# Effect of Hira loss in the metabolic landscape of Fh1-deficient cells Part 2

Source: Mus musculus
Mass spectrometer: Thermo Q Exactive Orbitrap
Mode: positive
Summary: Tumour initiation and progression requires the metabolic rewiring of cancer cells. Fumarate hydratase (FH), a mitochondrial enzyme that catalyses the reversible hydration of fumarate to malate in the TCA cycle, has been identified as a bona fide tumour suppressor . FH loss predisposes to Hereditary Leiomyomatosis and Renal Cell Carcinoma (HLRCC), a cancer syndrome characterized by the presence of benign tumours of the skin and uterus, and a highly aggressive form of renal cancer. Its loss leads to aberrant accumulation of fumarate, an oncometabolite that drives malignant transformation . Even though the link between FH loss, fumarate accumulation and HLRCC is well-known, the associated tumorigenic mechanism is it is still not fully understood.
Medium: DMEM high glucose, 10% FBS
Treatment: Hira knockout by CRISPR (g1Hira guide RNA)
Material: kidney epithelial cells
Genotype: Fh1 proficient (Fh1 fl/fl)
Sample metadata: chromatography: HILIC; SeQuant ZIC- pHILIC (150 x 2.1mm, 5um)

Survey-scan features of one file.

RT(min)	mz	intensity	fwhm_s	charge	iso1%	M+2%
10.35	315.114	1.3e5	16	-	-	-
10.37	185.032	5.5e5	28	-	-	-
10.37	477.161	3.3e5	11	-	-	-
10.37	125.071	2.8e5	15	-	-	-
10.37	147.038	2.8e5	16	-	-	-
10.40	147.053	6.1e5	13	-	-	-
10.40	130.030	4.9e5	13	-	-	-
10.40	112.039	3.5e5	12	-	-	-
10.40	172.073	1.8e5	6	-	-	-
10.42	130.068	4.8e5	19	-	-	-
10.42	130.088	4.4e5	10	-	-	-
10.44	250.047	4.6e5	9	-	-	-
10.44	136.112	2.6e5	9	-	-	-
10.44	331.011	1.1e5	13	-	-	-
10.46	152.032	8.0e5	24	-	-	-
10.46	315.127	7.7e5	13	-	-	-
10.46	97.040	2.5e5	20	-	-	-
10.46	130.069	2.4e5	5	-	-	-
10.46	127.087	2.3e5	23	-	-	-
10.46	294.148	1.8e5	13	-	-	-
10.48	88.076	7.1e5	9	-	-	-
10.48	380.146	6.6e5	16	-	-	-
10.48	190.119	3.4e5	10	-	-	-
10.48	337.109	3.2e5	11	-	-	-
10.48	88.112	2.9e5	24	-	-	-
10.48	151.096	2.8e5	28	-	-	-
10.48	99.055	2.0e5	21	-	-	-
10.48	193.058	1.1e5	11	-	-	-
10.50	344.034	2.9e5	44	-	-	-
10.50	275.103	2.2e5	15	-	-	-
10.50	416.055	2.1e5	9	-	-	-
10.50	246.181	1.8e5	6	-	-	-
10.52	301.143	9.8e5	13	1	19	-
10.52	98.984	6.4e5	14	-	-	-
10.52	141.113	5.0e5	30	-	-	-
10.52	195.122	3.1e5	21	-	-	-
10.52	235.154	2.1e5	8	-	-	-
10.52	212.078	1.8e5	9	-	-	-
10.52	112.087	1.6e5	25	-	-	-
10.52	115.075	1.4e5	28	-	-	-
